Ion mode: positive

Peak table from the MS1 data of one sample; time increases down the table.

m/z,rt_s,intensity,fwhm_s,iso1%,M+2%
109.519,528,7.1e0,13,-,-
223.999,529,1.6e1,14,-,-
185.924,529,1.5e1,10,-,-
250.862,531,1.7e1,10,-,-
159.968,531,1.3e1,13,-,-
144.966,531,8.1e0,10,-,-
401.748,531,7.8e0,9,-,-
151.983,531,5.8e0,8,-,-
100.432,532,7.1e0,10,-,-
165.985,533,2.0e1,13,-,-
101.073,533,1.6e1,16,-,-
161.971,533,1.3e1,14,-,-
100.765,533,8.1e0,13,-,-
118.966,533,8.1e0,5,-,-
119.017,533,7.1e0,12,-,-
100.369,533,6.9e0,11,-,-
110.974,534,2.3e1,11,-,-
250.869,534,1.8e1,10,-,-
301.861,534,1.5e1,14,-,-
102.092,534,7.1e0,7,-,-
156.992,535,2.3e1,23,-,-
406.747,535,6.1e0,7,-,-
100.278,535,5.1e0,8,-,-
401.754,535,4.8e0,11,-,-
102.013,536,1.1e1,32,-,-
151.979,536,6.1e0,10,-,-
108.021,537,5.1e0,11,-,-
391.281,538,1.3e1,10,-,-
183.966,538,8.1e0,9,-,-
100.139,538,7.0e0,11,-,-
146.957,538,6.1e0,8,-,-
108.025,538,6.1e0,11,-,-
101.469,538,3.0e0,7,-,-
149.935,539,1.5e1,15,-,-
135.972,539,1.2e1,8,-,-
172.983,539,1.0e1,10,-,-
243.887,540,2.0e1,12,-,-
482.813,540,9.1e0,7,-,-
126.971,541,2.0e1,64,-,-
211.434,542,1.3e1,10,-,-
114.953,543,1.7e1,6,-,-
165.988,543,1.4e1,7,-,-
144.992,543,1.2e1,11,-,-
490.115,544,2.4e1,8,-,-
187.924,544,1.5e1,8,-,-
135.975,544,1.4e1,18,-,-
184.927,544,1.2e1,9,-,-
119.051,544,8.1e0,9,-,-
202.988,545,2.7e1,9,-,-
492.112,545,2.3e1,8,-,-
493.101,545,2.0e1,9,-,-
293.034,545,1.6e1,7,-,-
114.017,545,1.0e1,19,-,-
113.945,545,9.1e0,9,-,-
149.024,545,9.1e0,8,-,-
119.963,545,9.1e0,9,-,-
355.113,546,2.5e1,5,-,-
482.108,546,2.3e1,8,-,-
172.981,546,2.2e1,5,-,-
295.080,546,1.7e1,6,-,-
513.062,546,1.5e1,11,-,-
147.071,546,1.5e1,9,-,-
161.976,546,1.1e1,23,-,-
263.091,546,1.0e1,7,-,-
392.285,546,6.1e0,10,-,-
313.906,547,2.0e1,29,-,-
102.127,547,9.1e0,7,-,-
102.956,547,8.3e0,8,-,-
476.266,547,7.1e0,8,-,-
129.060,547,6.6e0,10,-,-
244.890,548,8.1e0,21,-,-
130.010,549,1.1e1,9,-,-
113.941,550,1.4e1,6,-,-
103.966,550,1.1e1,19,-,-
241.883,550,9.1e0,10,-,-
133.934,550,5.3e0,7,-,-
108.517,551,1.7e1,31,-,-
285.851,551,6.1e0,5,-,-
133.976,553,2.1e1,23,-,-
111.977,553,1.3e1,6,-,-
102.131,553,7.7e0,9,-,-
196.002,553,6.1e0,7,-,-
101.426,553,3.2e0,5,-,-
155.967,554,1.3e1,12,-,-
100.364,554,1.0e1,6,-,-
328.855,554,8.8e0,6,-,-
113.516,554,7.2e0,9,-,-
158.006,555,2.5e1,10,-,-
126.967,555,2.1e1,13,-,-
298.875,555,1.5e1,7,-,-
257.856,555,1.2e1,8,-,-
152.472,555,4.1e0,8,-,-
260.877,556,1.3e1,9,-,-
159.966,556,9.1e0,11,-,-
109.972,557,2.2e1,8,-,-
243.884,557,2.0e1,6,-,-
128.032,557,1.1e1,6,-,-
149.935,558,1.5e1,12,-,-
109.515,559,8.6e0,13,-,-
460.799,559,5.2e0,8,-,-
116.977,560,1.4e1,6,-,-
102.098,560,6.1e0,6,-,-
187.930,561,2.4e1,13,-,-
289.855,561,1.3e1,6,-,-
152.973,561,6.1e0,10,-,-
256.853,561,5.1e0,7,-,-
459.817,562,1.2e1,9,-,-
158.003,563,2.4e1,15,-,-
149.028,563,8.1e0,9,-,-
187.987,563,8.1e0,10,-,-
391.289,564,1.1e1,11,-,-
405.761,564,8.1e0,12,-,-
171.147,564,6.1e0,10,-,-
350.257,564,5.1e0,10,-,-
211.433,565,1.0e1,13,-,-
128.954,566,2.3e1,14,-,-
250.867,566,1.5e1,27,-,-
102.130,566,1.2e1,6,-,-
329.002,566,1.2e1,4,-,-
113.517,566,7.1e0,7,-,-
100.473,566,6.1e0,7,-,-
176.946,566,4.1e0,10,-,-
114.016,567,1.7e1,8,-,-
118.963,567,1.0e1,6,-,-
100.819,567,5.1e0,6,-,-
110.978,568,1.8e1,10,-,-
181.926,568,1.6e1,13,-,-
299.874,568,1.4e1,6,-,-
183.962,568,8.1e0,13,-,-
108.023,568,7.1e0,11,-,-
223.990,569,1.8e1,11,-,-
116.972,569,1.2e1,11,-,-
483.831,569,7.1e0,11,-,-
106.909,569,6.1e0,11,-,-
328.868,570,9.1e0,9,-,-
109.516,570,9.1e0,6,-,-
102.134,570,9.1e0,8,-,-
101.192,570,7.1e0,8,-,-
187.925,571,1.8e1,7,-,-
124.965,571,1.7e1,40,-,-
102.964,571,1.1e1,6,-,-
108.022,571,8.1e0,20,-,-
297.873,571,7.1e0,7,-,-
252.863,572,1.3e1,7,-,-
111.968,572,7.1e0,11,-,-
101.890,572,3.0e0,8,-,-
133.977,573,2.3e1,5,-,-
184.928,574,1.5e1,8,-,-
165.989,574,1.1e1,15,-,-
236.950,574,6.1e0,10,-,-
155.975,575,1.4e1,6,-,-
261.857,575,1.1e1,7,-,-
260.851,575,6.1e0,9,-,-
111.978,576,9.1e0,14,-,-
108.910,576,9.0e0,10,-,-
130.969,576,8.8e0,8,-,-
128.958,577,2.4e1,20,-,-
313.909,577,1.6e1,26,-,-
110.019,577,8.1e0,10,-,-
101.098,577,7.1e0,6,-,-
108.966,578,1.7e1,32,-,-
101.128,578,5.1e0,6,-,-
181.928,579,1.2e1,10,-,-
211.433,579,1.1e1,9,-,-
297.092,579,1.0e1,17,-,-
146.955,579,7.1e0,8,-,-
101.074,580,1.3e1,12,-,-
153.964,582,2.7e1,55,-,-
102.509,582,2.5e1,59,-,-
267.905,582,1.7e1,8,-,-
189.927,582,1.1e1,13,-,-
103.966,583,1.4e1,7,-,-
171.153,583,8.1e0,10,-,-
114.963,584,2.5e1,6,-,-
226.870,584,4.1e0,6,-,-
109.970,585,2.0e1,22,-,-
243.884,585,1.9e1,15,-,-
114.018,586,1.0e1,18,-,-
130.967,586,9.8e0,9,-,-
183.966,586,9.3e0,6,-,-
100.619,586,7.1e0,21,-,-
149.025,586,5.1e0,8,-,-
174.960,587,8.1e0,5,-,-
106.910,587,6.1e0,8,-,-
144.983,588,2.1e1,7,-,-
108.915,588,8.1e0,5,-,-
202.428,588,6.1e0,8,-,-
482.822,588,6.1e0,11,-,-
195.913,588,5.1e0,10,-,-
225.860,588,4.1e0,6,-,-
156.994,589,2.7e1,15,-,-
101.105,589,5.1e0,9,-,-
158.005,590,2.7e1,26,-,-
108.962,590,1.8e1,21,-,-
299.870,590,1.3e1,10,-,-
166.479,590,3.0e0,8,-,-
159.969,591,1.1e1,24,-,-
100.960,592,2.8e1,23,-,-
209.191,592,1.7e1,5,-,-
101.876,592,3.0e0,9,-,-
